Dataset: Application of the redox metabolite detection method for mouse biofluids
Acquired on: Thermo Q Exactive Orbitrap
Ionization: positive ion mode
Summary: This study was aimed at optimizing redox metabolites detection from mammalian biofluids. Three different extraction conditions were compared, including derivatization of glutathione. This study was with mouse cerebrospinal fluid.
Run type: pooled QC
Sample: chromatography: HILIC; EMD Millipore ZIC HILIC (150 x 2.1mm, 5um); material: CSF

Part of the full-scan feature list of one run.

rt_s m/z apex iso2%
757 139.018 1.3e5 -
762 274.910 4.4e4 -
764 74.096 6.0e6 -
764 164.128 6.0e4 -
766 120.972 6.3e4 -
768 189.160 8.3e4 -
771 114.091 4.6e5 -
777 162.929 9.3e4 -
777 191.139 4.4e4 -
782 114.091 4.5e5 -
784 316.188 5.5e4 -
786 96.957 6.2e4 -
786 226.936 5.2e4 -
788 98.984 4.8e4 -
790 125.038 4.5e4 -
793 74.098 8.3e4 -
793 268.893 5.7e4 -
795 74.096 6.0e6 -
795 557.246 5.0e4 -
797 123.040 2.3e5 -
799 139.018 1.3e5 -
810 98.984 5.6e4 -
814 128.953 7.6e5 -
821 74.096 5.3e6 -
828 114.091 5.0e5 -
828 139.018 1.2e5 -
832 74.098 9.4e4 -
832 157.170 4.7e4 -
836 74.096 5.3e6 -
836 98.984 4.6e4 -
845 75.100 3.1e5 -
845 147.113 1.5e5 -
845 130.086 1.1e5 -
848 139.018 1.2e5 -
851 139.050 7.0e4 -
851 155.127 6.8e4 -
857 74.097 7.0e6 -
859 98.984 5.5e4 -
860 114.091 5.2e5 -
866 74.096 7.5e6 -
866 136.950 1.1e5 -
871 139.018 1.1e5 -
872 135.102 4.5e5 -
872 75.100 4.3e5 -
874 114.091 5.0e5 -
874 74.094 5.3e4 -
874 214.180 4.2e4 -
874 482.405 4.1e4 -
883 176.122 7.8e4 -
887 175.119 9.6e5 -
887 114.091 5.4e5 -
887 74.097 1.4e5 -
887 139.018 1.1e5 -
889 185.127 9.3e5 -
889 184.124 5.0e4 -
895 139.018 1.1e5 -
897 74.096 8.4e6 -
897 139.123 3.8e5 -
906 75.100 3.8e5 -
909 139.018 1.0e5 -
912 139.123 4.7e5 -
913 128.953 6.6e5 -
915 114.091 5.2e5 -
925 98.984 5.6e4 -
931 128.953 6.8e5 -
937 74.096 9.3e6 -
942 128.953 6.8e5 -
946 114.091 5.6e5 -
948 139.018 1.1e5 -
952 75.100 3.6e5 -
952 98.984 5.2e4 -
957 139.123 6.3e5 -
961 114.091 5.7e5 -
963 139.018 1.1e5 -
969 74.096 8.8e6 -
969 98.984 4.2e4 -
973 114.091 5.3e5 -
975 98.984 4.5e4 -
978 114.091 5.3e5 -
978 75.100 3.2e5 -
982 139.018 9.8e4 -
987 128.953 6.1e5 -
989 74.096 6.5e6 -
989 375.937 5.4e4 -
1001 74.096 7.4e6 -
1004 74.096 6.5e6 -
1008 114.091 5.4e5 -
1010 75.100 3.4e5 -
1017 114.091 5.2e5 -
1023 113.107 4.3e5 -
1028 98.984 5.7e4 -
1032 74.096 6.2e6 -
1034 280.983 4.3e4 -
1035 351.937 9.0e4 -
1035 98.984 4.3e4 -
1038 139.018 8.2e4 -
1043 75.100 3.0e5 -
1044 198.001 1.5e5 -
1047 74.096 7.6e6 -
1047 114.091 5.4e5 -
1047 374.903 1.3e5 -
1047 98.984 5.2e4 -
1052 113.107 4.3e5 -
1053 75.100 4.4e5 -
1055 297.960 8.9e4 -
1056 143.040 2.9e5 -
1056 139.018 9.3e4 -
1056 274.994 8.5e4 -
1059 257.967 5.8e4 -
1061 414.006 2.9e5 -
1061 111.092 2.0e5 -
1062 114.091 5.4e5 -
1062 74.094 5.0e4 -
1070 114.091 5.0e5 -
1070 311.944 4.2e4 -
1071 139.018 1.0e5 -
1079 114.091 5.0e5 -
1081 233.967 7.7e4 -
1084 114.091 5.3e5 -
1090 74.096 6.4e6 -
1093 197.017 1.3e5 -
1094 74.096 5.7e6 -
1097 114.091 5.1e5 -
1097 284.196 2.2e5 -
1097 440.943 5.4e4 -
1099 414.005 1.1e6 8
1099 418.961 2.2e5 -
1099 445.978 1.0e5 -
1099 441.053 8.7e4 -
1099 395.995 8.0e4 -
1099 442.037 8.0e4 -
1099 413.022 5.4e4 -
1099 312.228 4.6e4 -
1099 184.073 4.5e4 -
1102 274.944 9.4e4 -
1103 74.096 6.8e6 -
1103 128.953 6.6e5 -
1103 139.018 8.7e4 -
1106 114.091 5.2e5 -
1106 98.984 5.2e4 -
1108 174.001 6.6e4 -
1112 422.864 4.3e4 -
1115 139.018 7.0e4 -
1117 74.097 1.1e5 -
1121 114.091 5.2e5 -
1121 75.100 2.9e5 -
1123 139.018 7.4e4 -
1124 143.040 3.1e5 -
1124 98.984 4.8e4 -
1126 273.960 8.3e4 -
1127 128.953 9.9e5 -
1129 113.107 4.6e5 -
1129 139.050 5.4e4 -
1129 165.087 4.4e4 -
1130 196.967 4.4e4 -
1135 114.091 5.5e5 -
1135 75.100 3.3e5 -
1141 139.018 7.5e4 -
1141 219.983 6.1e4 -
1142 75.100 3.0e5 -
1147 128.953 1.4e6 -
1147 114.091 5.2e5 -
1147 296.926 1.5e5 -
1150 98.984 4.5e4 -
1151 362.897 8.1e4 -
1151 400.856 4.4e4 -
1153 128.953 2.4e6 -
1156 74.096 5.2e6 -
1156 322.879 4.1e4 -
1157 114.091 5.5e5 -
1157 308.885 1.1e5 -
1160 113.107 4.9e5 -
1160 268.893 1.0e5 -
1160 242.914 7.8e4 -
1160 139.050 5.0e4 -
1162 180.964 1.5e5 -
1162 374.857 8.2e4 -
1162 206.943 4.7e4 -
1165 139.018 5.1e4 -
1167 128.953 4.1e6 -
1167 292.908 7.5e4 -
1170 414.849 8.3e4 -
1170 464.882 5.5e4 -
1170 454.842 5.0e4 -
1170 480.821 4.7e4 -
1170 378.905 4.1e4 -
1171 234.077 1.4e5 -
1171 486.864 6.3e4 -
1171 464.843 4.1e4 -
1174 273.167 4.2e4 -
1176 484.895 8.3e4 -
1176 398.884 5.2e4 -
1176 826.738 4.6e4 -
1177 420.866 7.3e4 -
1177 586.785 4.7e4 -
1177 742.754 4.6e4 -
1179 74.096 5.5e6 -
1179 314.902 1.4e5 -
1179 354.895 6.2e4 -
1179 764.737 6.1e4 -
